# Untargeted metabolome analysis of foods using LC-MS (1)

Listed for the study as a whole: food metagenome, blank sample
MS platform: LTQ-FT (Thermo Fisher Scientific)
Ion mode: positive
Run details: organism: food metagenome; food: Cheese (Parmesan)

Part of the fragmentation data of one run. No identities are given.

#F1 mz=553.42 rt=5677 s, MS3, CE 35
<peaks>
peak(375.385, 100)
peak(419.551, 55)
peak(287.244, 51)
peak(553.424, 38)
peak(391.244, 36)
peak(331.330, 25)
peak(214.870, 17)
peak(244.047, 16)
peak(420.473, 16)
peak(393.490, 12)
peak(185.113, 10)
peak(199.259, 9)
peak(243.336, 6)
peak(376.606, 6)
</peaks>

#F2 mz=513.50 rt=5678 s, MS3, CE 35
<peaks>
peak(432.213, 100)
peak(482.959, 88)
peak(393.250, 61)
</peaks>

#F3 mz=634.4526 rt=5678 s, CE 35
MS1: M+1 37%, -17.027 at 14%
<peaks>
peak(617.322, 100)
peak(335.131, 5)
peak(491.256, 5)
peak(291.238, 4)
peak(529.328, 3)
peak(573.344, 3)
</peaks>

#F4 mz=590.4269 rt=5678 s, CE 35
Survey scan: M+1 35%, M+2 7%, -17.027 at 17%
<peaks>
peak(573.315, 100)
peak(447.355, 5)
peak(291.181, 5)
</peaks>

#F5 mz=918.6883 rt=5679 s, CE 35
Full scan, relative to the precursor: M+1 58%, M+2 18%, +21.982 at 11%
<peaks>
peak(900.726, 100)
peak(576.557, 32)
peak(551.472, 18)
peak(568.633, 15)
peak(899.811, 14)
peak(414.350, 10)
peak(594.314, 9)
peak(818.219, 9)
peak(899.166, 9)
peak(756.430, 9)
peak(684.668, 7)
peak(552.604, 7)
peak(605.542, 6)
peak(812.936, 6)
</peaks>

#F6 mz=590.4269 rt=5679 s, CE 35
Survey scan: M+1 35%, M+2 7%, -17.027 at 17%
<peaks>
peak(573.319, 100)
peak(574.299, 33)
peak(291.268, 3)
peak(447.232, 3)
</peaks>

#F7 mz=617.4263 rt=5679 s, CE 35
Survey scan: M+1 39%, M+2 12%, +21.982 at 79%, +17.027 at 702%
<peaks>
peak(291.189, 100)
peak(335.176, 74)
peak(491.373, 51)
peak(599.495, 41)
peak(529.409, 37)
peak(573.375, 25)
peak(317.329, 23)
peak(485.328, 21)
peak(247.273, 20)
peak(309.070, 19)
peak(299.109, 15)
peak(278.901, 12)
peak(441.261, 12)
peak(403.238, 11)
</peaks>

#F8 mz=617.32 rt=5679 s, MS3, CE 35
<peaks>
peak(291.253, 100)
peak(335.109, 91)
peak(491.241, 64)
peak(573.304, 57)
peak(529.241, 52)
peak(299.183, 36)
peak(177.108, 23)
peak(255.192, 23)
peak(403.241, 22)
peak(317.200, 22)
peak(247.282, 17)
peak(220.926, 17)
peak(253.104, 16)
peak(209.200, 16)
</peaks>

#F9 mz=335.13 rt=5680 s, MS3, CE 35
<peaks>
peak(247.201, 100)
peak(125.758, 5)
</peaks>

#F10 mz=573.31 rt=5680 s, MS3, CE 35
<peaks>
peak(291.272, 100)
peak(447.147, 65)
peak(529.347, 32)
peak(335.210, 30)
peak(485.431, 22)
peak(317.316, 14)
peak(254.982, 12)
peak(359.158, 12)
peak(235.145, 11)
peak(247.342, 10)
peak(484.820, 8)
peak(467.003, 8)
peak(165.162, 8)
peak(279.223, 7)
</peaks>

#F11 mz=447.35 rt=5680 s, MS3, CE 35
<peaks>
peak(253.283, 100)
peak(209.003, 55)
peak(340.648, 43)
peak(177.165, 40)
peak(359.270, 24)
peak(165.125, 22)
peak(149.318, 20)
peak(235.252, 16)
</peaks>

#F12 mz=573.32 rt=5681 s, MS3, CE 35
<peaks>
peak(291.253, 100)
peak(447.267, 71)
peak(335.261, 26)
peak(485.246, 22)
peak(235.022, 18)
peak(247.235, 17)
peak(359.192, 17)
peak(529.461, 14)
peak(255.107, 13)
peak(317.201, 11)
peak(221.063, 10)
peak(209.089, 9)
peak(253.053, 8)
peak(176.899, 8)
</peaks>

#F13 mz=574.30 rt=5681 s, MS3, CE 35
<peaks>
peak(291.227, 100)
peak(447.223, 66)
peak(335.090, 40)
peak(529.379, 25)
peak(292.260, 24)
peak(485.317, 20)
peak(255.036, 17)
peak(359.117, 16)
peak(235.122, 15)
peak(323.279, 14)
peak(448.257, 14)
peak(176.992, 12)
peak(221.008, 12)
peak(265.047, 11)
</peaks>

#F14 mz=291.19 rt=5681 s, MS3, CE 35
<peaks>
peak(147.134, 100)
peak(247.229, 97)
peak(165.057, 9)
</peaks>

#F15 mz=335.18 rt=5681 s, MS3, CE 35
<peaks>
peak(247.205, 100)
</peaks>

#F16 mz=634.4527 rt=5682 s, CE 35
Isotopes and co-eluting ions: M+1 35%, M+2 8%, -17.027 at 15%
<peaks>
peak(617.288, 100)
peak(335.048, 5)
peak(291.194, 4)
peak(491.300, 3)
peak(573.400, 3)
peak(529.439, 3)
peak(309.126, 2)
</peaks>

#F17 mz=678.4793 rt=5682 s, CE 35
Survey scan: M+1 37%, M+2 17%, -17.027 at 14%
<peaks>
peak(661.381, 100)
peak(291.295, 7)
peak(589.641, 6)
peak(335.107, 5)
peak(535.330, 5)
peak(573.335, 4)
peak(308.991, 3)
peak(617.354, 3)
peak(449.490, 3)
peak(265.162, 2)
peak(323.238, 2)
peak(353.155, 2)
</peaks>

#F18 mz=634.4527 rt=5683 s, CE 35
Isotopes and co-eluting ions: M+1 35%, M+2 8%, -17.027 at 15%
<peaks>
peak(617.325, 100)
peak(618.398, 93)
peak(291.200, 6)
peak(335.167, 5)
peak(491.207, 4)
peak(529.407, 3)
peak(530.428, 3)
peak(336.250, 3)
peak(573.292, 2)
peak(574.363, 2)
</peaks>

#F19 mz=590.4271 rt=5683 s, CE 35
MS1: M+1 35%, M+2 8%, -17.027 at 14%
<peaks>
peak(573.325, 100)
peak(574.315, 29)
peak(291.204, 5)
peak(447.178, 4)
</peaks>

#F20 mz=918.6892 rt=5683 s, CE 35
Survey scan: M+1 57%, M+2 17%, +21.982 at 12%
<peaks>
peak(900.669, 100)
peak(576.469, 23)
peak(827.485, 22)
peak(619.741, 22)
peak(551.737, 15)
peak(563.645, 14)
peak(855.628, 13)
peak(832.691, 12)
peak(639.855, 12)
peak(594.398, 12)
peak(819.645, 11)
peak(818.233, 10)
peak(577.583, 7)
peak(479.717, 7)
</peaks>

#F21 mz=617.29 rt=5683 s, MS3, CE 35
<peaks>
peak(335.153, 100)
peak(529.350, 90)
peak(491.182, 86)
peak(291.220, 85)
peak(573.187, 54)
peak(299.206, 46)
peak(279.034, 30)
peak(247.304, 24)
peak(308.839, 19)
peak(235.120, 19)
peak(510.907, 19)
peak(366.924, 18)
peak(289.236, 15)
peak(265.101, 13)
</peaks>

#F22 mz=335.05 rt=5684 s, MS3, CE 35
<peaks>
peak(247.313, 100)
peak(317.281, 29)
peak(184.787, 20)
peak(291.500, 14)
</peaks>

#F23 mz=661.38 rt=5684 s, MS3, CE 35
<peaks>
peak(291.205, 100)
peak(247.228, 57)
peak(535.354, 41)
peak(309.268, 38)
peak(617.363, 33)
peak(353.072, 30)
peak(317.491, 28)
peak(335.123, 28)
peak(236.963, 27)
peak(441.233, 26)
peak(315.459, 22)
peak(221.035, 18)
peak(378.711, 18)
peak(513.565, 17)
</peaks>

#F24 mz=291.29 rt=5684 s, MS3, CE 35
<peaks>
peak(247.242, 100)
peak(147.128, 30)
peak(165.208, 9)
peak(106.863, 8)
peak(177.105, 7)
peak(135.066, 7)
</peaks>

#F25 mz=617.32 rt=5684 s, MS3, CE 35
<peaks>
peak(335.097, 100)
peak(291.242, 96)
peak(491.340, 58)
peak(573.318, 47)
peak(529.373, 46)
peak(221.177, 24)
peak(247.235, 21)
peak(265.165, 18)
peak(423.510, 18)
peak(397.110, 17)
peak(309.064, 17)
peak(193.226, 17)
peak(425.303, 16)
peak(189.151, 16)
</peaks>

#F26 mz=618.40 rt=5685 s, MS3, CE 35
<peaks>
peak(291.238, 100)
peak(335.141, 94)
peak(491.294, 65)
peak(292.338, 63)
peak(529.403, 54)
peak(492.327, 53)
peak(530.279, 46)
peak(573.581, 45)
peak(574.424, 39)
peak(336.154, 38)
peak(317.151, 34)
peak(403.238, 23)
peak(247.253, 20)
peak(255.095, 20)
</peaks>

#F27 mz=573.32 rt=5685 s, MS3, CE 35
<peaks>
peak(291.295, 100)
peak(447.282, 71)
peak(335.322, 44)
peak(529.347, 34)
peak(485.358, 27)
peak(255.077, 13)
peak(359.071, 12)
peak(247.227, 11)
peak(209.094, 9)
peak(235.194, 9)
peak(317.160, 9)
peak(309.111, 8)
peak(177.107, 8)
peak(379.089, 8)
</peaks>

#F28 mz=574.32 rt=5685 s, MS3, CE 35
<peaks>
peak(291.235, 100)
peak(447.289, 79)
peak(529.343, 38)
peak(335.125, 35)
peak(292.255, 20)
peak(485.378, 19)
peak(359.209, 15)
peak(177.104, 14)
peak(317.265, 13)
peak(448.345, 13)
peak(247.202, 13)
peak(235.095, 11)
peak(379.004, 10)
peak(255.130, 10)
</peaks>

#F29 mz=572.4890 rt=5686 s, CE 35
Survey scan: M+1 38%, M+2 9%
<peaks>
peak(439.396, 100)
peak(327.337, 60)
peak(383.359, 27)
peak(299.238, 17)
peak(411.472, 17)
peak(355.393, 14)
</peaks>

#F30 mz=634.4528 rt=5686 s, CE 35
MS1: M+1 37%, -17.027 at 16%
<peaks>
peak(617.312, 100)
peak(618.410, 97)
peak(335.044, 4)
peak(291.198, 4)
peak(292.288, 3)
peak(492.264, 3)
peak(529.290, 3)
peak(336.058, 3)
peak(530.384, 3)
peak(265.144, 3)
peak(491.184, 2)
peak(573.387, 2)
</peaks>

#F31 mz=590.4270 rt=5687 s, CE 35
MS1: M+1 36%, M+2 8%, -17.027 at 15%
<peaks>
peak(573.324, 100)
peak(574.374, 31)
peak(291.246, 4)
peak(447.294, 3)
</peaks>

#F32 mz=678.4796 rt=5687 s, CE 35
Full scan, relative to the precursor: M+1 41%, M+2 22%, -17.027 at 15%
<peaks>
peak(661.342, 100)
peak(535.212, 7)
peak(589.595, 6)
peak(335.138, 4)
peak(617.357, 4)
peak(291.206, 4)
peak(590.579, 4)
peak(573.240, 3)
peak(449.447, 3)
peak(309.061, 2)
peak(561.480, 2)
</peaks>

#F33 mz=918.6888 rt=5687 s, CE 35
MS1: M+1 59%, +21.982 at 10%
<peaks>
peak(900.592, 100)
peak(576.711, 27)
peak(640.560, 13)
peak(838.378, 11)
peak(684.689, 6)
peak(287.907, 6)
peak(885.380, 6)
peak(606.004, 3)
peak(551.533, 3)
peak(737.246, 3)
</peaks>

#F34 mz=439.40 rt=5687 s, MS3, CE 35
<peaks>
peak(155.085, 100)
peak(210.974, 62)
peak(239.082, 17)
peak(136.840, 10)
peak(257.429, 8)
peak(183.314, 7)
peak(192.814, 5)
peak(126.999, 3)
peak(267.216, 3)
</peaks>

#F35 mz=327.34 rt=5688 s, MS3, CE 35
<peaks>
peak(155.022, 100)
peak(98.904, 12)
peak(236.227, 9)
peak(137.082, 8)
peak(173.372, 7)
peak(94.992, 6)
peak(267.103, 2)
</peaks>

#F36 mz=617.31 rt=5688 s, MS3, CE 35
<peaks>
peak(291.295, 100)
peak(335.152, 70)
peak(491.210, 69)
peak(573.317, 60)
peak(529.290, 33)
peak(235.098, 26)
peak(317.199, 25)
peak(252.939, 18)
peak(299.174, 17)
peak(247.327, 17)
peak(403.089, 16)
peak(359.164, 15)
peak(367.266, 14)
peak(599.166, 13)
</peaks>

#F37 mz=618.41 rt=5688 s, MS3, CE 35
<peaks>
peak(292.342, 100)
peak(291.356, 78)
peak(335.115, 65)
peak(573.410, 61)
peak(221.144, 44)
peak(336.176, 44)
peak(280.129, 34)
peak(600.030, 31)
peak(265.078, 29)
peak(191.176, 28)
peak(492.347, 25)
peak(530.264, 23)
peak(333.152, 19)
peak(359.280, 18)
</peaks>

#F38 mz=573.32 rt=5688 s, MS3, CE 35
<peaks>
peak(291.178, 100)
peak(447.264, 76)
peak(335.127, 33)
peak(529.377, 28)
peak(485.365, 15)
peak(265.074, 12)
peak(255.058, 11)
peak(247.275, 11)
peak(235.165, 10)
peak(359.194, 10)
peak(177.053, 7)
peak(252.846, 7)
peak(555.130, 7)
peak(289.387, 6)
</peaks>

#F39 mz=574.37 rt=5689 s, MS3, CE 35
<peaks>
peak(291.200, 100)
peak(447.295, 74)
peak(335.064, 35)
peak(292.281, 25)
peak(485.272, 24)
peak(529.354, 22)
peak(235.067, 20)
peak(359.100, 19)
peak(254.992, 18)
peak(448.370, 14)
peak(247.201, 13)
peak(176.977, 12)
peak(530.363, 12)
peak(317.233, 11)
</peaks>

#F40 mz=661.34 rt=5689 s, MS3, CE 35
<peaks>
peak(291.164, 100)
peak(617.398, 82)
peak(535.452, 36)
peak(643.587, 33)
peak(573.364, 27)
peak(220.981, 26)
peak(335.104, 25)
peak(555.543, 22)
peak(485.241, 22)
peak(317.273, 21)
peak(247.511, 20)
peak(513.709, 19)
peak(209.304, 18)
peak(430.926, 18)
</peaks>

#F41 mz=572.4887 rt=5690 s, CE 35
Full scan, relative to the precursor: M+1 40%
<peaks>
peak(439.413, 100)
peak(327.292, 66)
peak(383.341, 32)
peak(411.434, 18)
peak(299.331, 17)
peak(355.409, 17)
peak(467.573, 2)
</peaks>

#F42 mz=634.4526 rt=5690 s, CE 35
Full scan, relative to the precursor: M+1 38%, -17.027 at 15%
<peaks>
peak(617.333, 100)
peak(618.331, 69)
peak(335.137, 5)
peak(291.251, 4)
peak(491.252, 3)
peak(529.352, 2)
peak(309.117, 2)
peak(574.337, 2)
peak(492.375, 2)
peak(573.458, 2)
</peaks>

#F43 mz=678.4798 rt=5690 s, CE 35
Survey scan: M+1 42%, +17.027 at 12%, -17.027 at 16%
<peaks>
peak(661.478, 100)
peak(660.863, 12)
peak(589.476, 9)
peak(449.498, 7)
peak(573.310, 6)
peak(335.112, 6)
peak(535.090, 5)
peak(291.241, 5)
peak(590.652, 4)
peak(561.632, 4)
peak(323.323, 3)
peak(309.059, 2)
peak(617.246, 2)
peak(265.140, 2)
</peaks>

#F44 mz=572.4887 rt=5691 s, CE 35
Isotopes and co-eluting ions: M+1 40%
<peaks>
peak(439.425, 100)
peak(327.252, 66)
peak(383.357, 33)
peak(440.455, 20)
peak(299.257, 20)
peak(411.398, 18)
peak(355.378, 16)
peak(291.307, 11)
peak(447.284, 7)
peak(335.184, 5)
peak(529.365, 3)
peak(412.379, 3)
peak(485.237, 3)
</peaks>

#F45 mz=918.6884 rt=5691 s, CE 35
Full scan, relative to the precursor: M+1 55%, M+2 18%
<peaks>
peak(577.458, 100)
peak(739.530, 72)
peak(701.731, 60)
peak(595.497, 45)
peak(901.720, 41)
peak(559.605, 30)
peak(645.767, 28)
peak(817.646, 26)
peak(819.382, 25)
peak(820.645, 24)
peak(299.964, 23)
peak(602.510, 18)
peak(881.413, 16)
peak(823.389, 15)
</peaks>

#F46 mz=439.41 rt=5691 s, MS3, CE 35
<peaks>
peak(154.990, 100)
peak(211.211, 62)
peak(193.223, 21)
peak(183.331, 15)
peak(137.005, 13)
peak(127.015, 7)
peak(239.019, 6)
peak(278.111, 5)
</peaks>

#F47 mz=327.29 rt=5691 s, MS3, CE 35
<peaks>
peak(155.005, 100)
peak(98.889, 38)
peak(109.055, 6)
peak(183.077, 3)
peak(94.952, 2)
</peaks>

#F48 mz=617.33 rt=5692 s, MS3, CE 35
<peaks>
peak(291.314, 100)
peak(335.189, 52)
peak(573.210, 47)
peak(491.193, 46)
peak(529.437, 36)
peak(247.263, 25)
peak(403.411, 21)
peak(317.294, 18)
peak(299.230, 17)
peak(359.139, 16)
peak(193.094, 15)
peak(264.929, 13)
peak(511.131, 11)
peak(209.165, 10)
</peaks>

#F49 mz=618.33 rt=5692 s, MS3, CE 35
<peaks>
peak(291.130, 100)
peak(491.274, 48)
peak(292.356, 46)
peak(574.289, 40)
peak(335.147, 31)
peak(336.225, 27)
peak(317.655, 26)
peak(265.027, 25)
peak(530.426, 18)
peak(205.309, 18)
peak(310.189, 16)
peak(247.201, 15)
peak(279.946, 15)
peak(318.492, 14)
</peaks>

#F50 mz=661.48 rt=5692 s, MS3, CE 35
<peaks>
peak(291.354, 100)
peak(535.528, 87)
peak(335.153, 65)
peak(617.335, 40)
peak(429.155, 33)
peak(247.287, 28)
peak(628.083, 20)
peak(441.181, 17)
peak(423.002, 17)
peak(237.173, 15)
peak(255.087, 15)
peak(447.435, 14)
peak(193.127, 14)
peak(573.445, 14)
</peaks>

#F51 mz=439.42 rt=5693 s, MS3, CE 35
<peaks>
peak(211.016, 100)
peak(155.086, 22)
peak(238.879, 13)
peak(183.123, 10)
peak(267.503, 7)
</peaks>

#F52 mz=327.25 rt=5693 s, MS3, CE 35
<peaks>
peak(155.095, 100)
peak(94.657, 32)
peak(269.853, 17)
</peaks>

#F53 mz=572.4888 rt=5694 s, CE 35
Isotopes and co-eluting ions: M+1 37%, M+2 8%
<peaks>
peak(439.499, 100)
peak(327.240, 71)
peak(383.392, 38)
peak(355.387, 22)
peak(411.390, 18)
peak(299.341, 17)
peak(554.245, 3)
</peaks>

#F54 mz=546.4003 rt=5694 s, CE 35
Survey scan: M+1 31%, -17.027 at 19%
<peaks>
peak(529.272, 100)
peak(403.290, 4)
peak(335.085, 3)
</peaks>

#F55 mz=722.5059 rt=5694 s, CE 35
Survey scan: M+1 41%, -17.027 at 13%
<peaks>
peak(705.368, 100)
peak(291.272, 7)
peak(579.139, 6)
peak(335.213, 4)
peak(309.223, 3)
peak(661.424, 2)
</peaks>

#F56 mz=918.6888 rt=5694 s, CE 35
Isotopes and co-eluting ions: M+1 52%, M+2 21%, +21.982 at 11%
<peaks>
peak(900.958, 100)
peak(901.757, 73)
peak(577.655, 58)
peak(594.218, 46)
peak(576.817, 36)
peak(489.525, 29)
peak(595.675, 26)
peak(733.932, 25)
peak(785.822, 24)
peak(683.434, 23)
peak(771.585, 20)
peak(349.336, 17)
peak(558.760, 13)
peak(612.219, 13)
</peaks>

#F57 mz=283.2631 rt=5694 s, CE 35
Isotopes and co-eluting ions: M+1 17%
<peaks>
peak(265.263, 100)
peak(247.270, 25)
peak(213.122, 10)
peak(185.124, 8)
peak(227.044, 7)
peak(199.023, 7)
peak(156.971, 5)
peak(171.094, 5)
peak(167.085, 2)
peak(135.108, 2)
</peaks>

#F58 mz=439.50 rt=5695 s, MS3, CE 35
<peaks>
peak(155.028, 100)
peak(211.147, 86)
peak(239.162, 22)
peak(183.084, 17)
peak(193.097, 11)
peak(165.134, 7)
peak(137.028, 6)
peak(182.310, 5)
peak(221.513, 3)
</peaks>

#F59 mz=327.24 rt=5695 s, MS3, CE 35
<peaks>
peak(154.991, 100)
peak(95.084, 11)
peak(137.080, 8)
</peaks>

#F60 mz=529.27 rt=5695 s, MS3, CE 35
<peaks>
peak(403.184, 100)
peak(335.163, 44)
peak(291.221, 37)
peak(485.331, 15)
peak(315.189, 13)
peak(209.005, 11)
peak(247.273, 11)
peak(177.037, 8)
peak(278.960, 7)
peak(359.289, 6)
peak(317.297, 6)
peak(296.964, 6)
peak(235.146, 5)
peak(221.038, 5)
</peaks>

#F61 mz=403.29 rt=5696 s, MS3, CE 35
<peaks>
peak(209.029, 100)
peak(265.240, 87)
peak(164.849, 87)
peak(177.018, 78)
peak(121.005, 42)
peak(299.437, 32)
peak(220.831, 29)
peak(271.377, 29)
peak(133.137, 26)
peak(297.317, 25)
peak(210.662, 18)
peak(385.123, 15)
peak(147.207, 12)
peak(315.427, 10)
</peaks>

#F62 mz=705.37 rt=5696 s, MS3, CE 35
<peaks>
peak(579.332, 100)
peak(291.275, 86)
peak(334.915, 78)
peak(361.072, 40)
peak(247.377, 38)
peak(661.118, 35)
peak(485.082, 32)
peak(475.410, 32)
peak(468.986, 32)
peak(362.845, 30)
peak(343.225, 27)
peak(206.915, 23)
peak(379.065, 21)
peak(317.404, 21)
</peaks>

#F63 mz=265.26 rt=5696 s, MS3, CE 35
<peaks>
peak(247.191, 100)
peak(177.134, 4)
peak(149.177, 4)
peak(109.055, 3)
peak(110.986, 3)
peak(94.902, 3)
peak(163.021, 2)
peak(247.830, 2)
</peaks>

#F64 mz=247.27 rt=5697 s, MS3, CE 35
<peaks>
peak(121.098, 100)
peak(191.150, 94)
peak(163.046, 82)
peak(109.208, 66)
peak(149.039, 54)
peak(80.924, 43)
peak(177.169, 37)
peak(204.957, 28)
peak(95.027, 24)
peak(110.991, 21)
peak(164.811, 20)
peak(219.219, 15)
peak(189.106, 12)
peak(135.212, 12)
</peaks>

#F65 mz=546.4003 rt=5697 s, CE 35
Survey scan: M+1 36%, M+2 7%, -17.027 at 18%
<peaks>
peak(529.264, 100)
peak(403.288, 5)
peak(335.258, 2)
</peaks>

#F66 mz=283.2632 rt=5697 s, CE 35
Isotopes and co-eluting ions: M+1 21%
<peaks>
peak(265.231, 100)
peak(247.244, 23)
peak(213.110, 10)
peak(199.092, 9)
peak(185.060, 7)
peak(227.186, 7)
peak(171.077, 4)
peak(157.073, 3)
peak(142.849, 2)
</peaks>

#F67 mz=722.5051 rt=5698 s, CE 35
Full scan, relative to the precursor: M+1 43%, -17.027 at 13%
<peaks>
peak(705.419, 100)
peak(704.788, 8)
peak(661.306, 7)
peak(335.229, 6)
peak(579.180, 5)
peak(291.321, 4)
peak(617.321, 4)
peak(309.140, 3)
peak(441.180, 2)
peak(599.092, 2)
</peaks>

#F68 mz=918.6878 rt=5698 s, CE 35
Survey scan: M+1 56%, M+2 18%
<peaks>
peak(901.595, 100)
peak(576.602, 97)
peak(577.516, 96)
peak(900.696, 62)
peak(739.545, 45)
peak(617.618, 44)
peak(780.544, 35)
peak(821.839, 29)
peak(790.638, 28)
peak(664.637, 25)
peak(594.451, 19)
peak(859.822, 18)
peak(708.435, 18)
peak(483.359, 17)
</peaks>

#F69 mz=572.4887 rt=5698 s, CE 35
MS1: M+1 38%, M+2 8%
<peaks>
peak(439.422, 100)
peak(327.276, 73)
peak(383.357, 32)
peak(440.429, 27)
peak(299.225, 25)
peak(411.407, 17)
peak(355.431, 14)
peak(291.317, 13)
peak(328.383, 10)
peak(447.291, 7)
peak(384.459, 6)
peak(300.362, 5)
peak(412.457, 4)
peak(255.229, 3)
</peaks>

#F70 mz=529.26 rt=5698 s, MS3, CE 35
<peaks>
peak(403.305, 100)
peak(335.132, 55)
peak(291.186, 44)
peak(485.290, 17)
peak(209.070, 15)
peak(315.241, 13)
peak(247.254, 11)
peak(441.318, 8)
peak(221.037, 7)
peak(279.149, 7)
peak(177.151, 6)
peak(317.360, 6)
peak(235.051, 5)
peak(359.260, 5)
</peaks>

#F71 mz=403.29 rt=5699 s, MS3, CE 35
<peaks>
peak(165.002, 100)
peak(209.138, 99)
peak(315.175, 58)
peak(252.929, 49)
peak(359.231, 48)
peak(297.131, 32)
peak(265.154, 25)
peak(220.870, 25)
peak(132.968, 22)
peak(177.156, 12)
peak(160.918, 12)
peak(279.085, 11)
peak(270.995, 10)
peak(254.979, 10)
</peaks>

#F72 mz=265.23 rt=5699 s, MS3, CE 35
<peaks>
peak(247.217, 100)
peak(148.977, 5)
peak(163.165, 4)
peak(123.070, 4)
peak(177.041, 4)
peak(137.051, 3)
peak(151.110, 3)
peak(110.873, 2)
peak(165.094, 2)
peak(134.932, 2)
peak(95.028, 2)
peak(81.085, 2)
</peaks>

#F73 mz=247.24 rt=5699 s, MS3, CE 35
<peaks>
peak(177.164, 100)
peak(163.018, 69)
peak(191.117, 53)
peak(135.040, 38)
peak(149.123, 35)
peak(137.116, 22)
peak(189.030, 21)
peak(123.121, 20)
peak(167.210, 12)
peak(219.225, 12)
peak(92.742, 12)
peak(165.017, 11)
peak(95.148, 10)
peak(120.929, 8)
</peaks>

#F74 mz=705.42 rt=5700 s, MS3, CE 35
<peaks>
peak(291.337, 100)
peak(335.190, 52)
peak(661.340, 42)
peak(579.220, 38)
peak(353.125, 34)
peak(309.001, 30)
peak(317.149, 28)
peak(617.355, 22)
peak(265.067, 21)
peak(466.609, 20)
peak(535.248, 18)
peak(573.063, 16)
peak(360.676, 16)
peak(403.367, 14)
</peaks>

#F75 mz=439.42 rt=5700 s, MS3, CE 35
<peaks>
peak(211.029, 100)
peak(154.874, 98)
peak(182.858, 30)
peak(426.395, 12)
peak(351.348, 12)
peak(239.252, 10)
peak(136.928, 7)
peak(285.231, 7)
</peaks>

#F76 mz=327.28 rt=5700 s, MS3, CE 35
<peaks>
peak(155.083, 100)
peak(98.964, 14)
peak(108.997, 13)
peak(137.144, 7)
peak(95.151, 5)
peak(211.181, 3)
</peaks>

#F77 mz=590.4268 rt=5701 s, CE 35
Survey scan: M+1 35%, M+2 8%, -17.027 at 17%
<peaks>
peak(573.315, 100)
peak(291.293, 5)
peak(447.292, 4)
peak(485.315, 3)
peak(335.111, 2)
</peaks>

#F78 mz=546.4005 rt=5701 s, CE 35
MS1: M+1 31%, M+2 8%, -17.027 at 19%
<peaks>
peak(529.276, 100)
peak(403.319, 5)
peak(335.234, 3)
</peaks>

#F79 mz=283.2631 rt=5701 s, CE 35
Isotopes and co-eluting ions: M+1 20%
<peaks>
peak(265.202, 100)
peak(247.137, 20)
peak(185.063, 9)
peak(213.132, 8)
peak(199.060, 7)
peak(227.052, 7)
peak(171.135, 4)
peak(156.995, 3)
</peaks>

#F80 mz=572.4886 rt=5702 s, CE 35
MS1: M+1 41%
<peaks>
peak(439.431, 100)
peak(327.288, 64)
peak(440.416, 31)
peak(383.393, 29)
peak(299.205, 20)
peak(355.315, 18)
peak(411.344, 16)
peak(328.378, 11)
peak(291.324, 10)
peak(447.259, 9)
peak(384.291, 7)
peak(356.386, 4)
peak(412.418, 3)
peak(300.327, 3)
</peaks>

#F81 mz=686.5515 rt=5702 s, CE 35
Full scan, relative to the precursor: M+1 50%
<peaks>
peak(355.300, 100)
peak(566.600, 50)
peak(549.442, 39)
peak(409.445, 36)
peak(637.525, 33)
peak(383.347, 30)
peak(521.531, 26)
peak(381.341, 19)
peak(567.663, 18)
peak(384.347, 15)
peak(538.537, 15)
peak(398.376, 12)
peak(655.109, 11)
peak(425.167, 11)
</peaks>

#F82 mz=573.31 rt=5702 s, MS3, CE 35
<peaks>
peak(291.235, 100)
peak(447.223, 52)
peak(335.255, 37)
peak(529.300, 23)
peak(485.353, 21)
peak(235.053, 17)
peak(255.039, 11)
peak(317.242, 11)
peak(247.270, 11)
peak(359.223, 10)
peak(279.169, 9)
peak(403.391, 7)
peak(323.137, 7)
peak(252.863, 6)
</peaks>

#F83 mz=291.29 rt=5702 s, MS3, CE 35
<peaks>
peak(247.225, 100)
peak(165.198, 20)
peak(147.079, 14)
peak(123.038, 12)
peak(84.796, 9)
peak(177.255, 4)
</peaks>

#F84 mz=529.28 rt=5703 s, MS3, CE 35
<peaks>
peak(403.263, 100)
peak(335.152, 44)
peak(291.244, 41)
peak(247.173, 14)
peak(315.288, 13)
peak(485.367, 11)
peak(209.102, 11)
peak(317.274, 9)
peak(359.301, 8)
peak(279.075, 7)
peak(441.273, 7)
peak(177.087, 5)
peak(220.933, 5)
peak(423.090, 4)
</peaks>

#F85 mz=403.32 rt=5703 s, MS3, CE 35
<peaks>
peak(209.001, 100)
peak(165.012, 89)
peak(176.910, 50)
peak(279.335, 49)
peak(315.335, 29)
peak(253.131, 28)
peak(359.115, 27)
peak(220.968, 22)
peak(133.083, 13)
peak(296.465, 12)
peak(297.095, 11)
peak(121.331, 9)
peak(264.769, 8)
peak(299.183, 8)
</peaks>

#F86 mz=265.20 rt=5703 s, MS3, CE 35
<peaks>
peak(247.232, 100)
peak(191.247, 6)
peak(149.146, 6)
peak(163.116, 5)
peak(165.139, 4)
peak(137.066, 4)
peak(177.178, 4)
peak(122.986, 2)
peak(109.137, 2)
</peaks>

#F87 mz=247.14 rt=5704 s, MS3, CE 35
<peaks>
peak(177.066, 100)
peak(135.152, 97)
peak(191.140, 68)
peak(149.104, 63)
peak(163.149, 60)
peak(122.966, 29)
peak(151.081, 26)
peak(94.966, 24)
peak(106.918, 21)
peak(165.058, 18)
peak(97.103, 17)
peak(136.778, 14)
peak(121.005, 12)
peak(80.929, 12)
</peaks>

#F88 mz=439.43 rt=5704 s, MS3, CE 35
<peaks>
peak(211.072, 100)
peak(155.033, 67)
peak(183.089, 23)
peak(238.841, 7)
peak(137.122, 3)
peak(377.375, 3)
</peaks>

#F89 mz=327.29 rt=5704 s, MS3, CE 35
<peaks>
peak(155.007, 100)
peak(94.862, 24)
peak(98.759, 18)
peak(171.650, 12)
peak(173.012, 12)
</peaks>

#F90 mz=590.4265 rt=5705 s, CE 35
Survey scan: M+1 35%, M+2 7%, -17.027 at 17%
<peaks>
peak(573.300, 100)
peak(291.278, 6)
peak(447.268, 4)
peak(529.400, 3)
peak(485.274, 2)
</peaks>

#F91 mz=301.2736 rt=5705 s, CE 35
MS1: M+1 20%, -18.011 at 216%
<peaks>
peak(283.273, 100)
peak(193.875, 22)
peak(284.085, 21)
peak(225.112, 14)
peak(231.292, 13)
peak(217.187, 13)
peak(164.040, 12)
peak(118.958, 12)
peak(257.182, 9)
peak(184.126, 8)
</peaks>
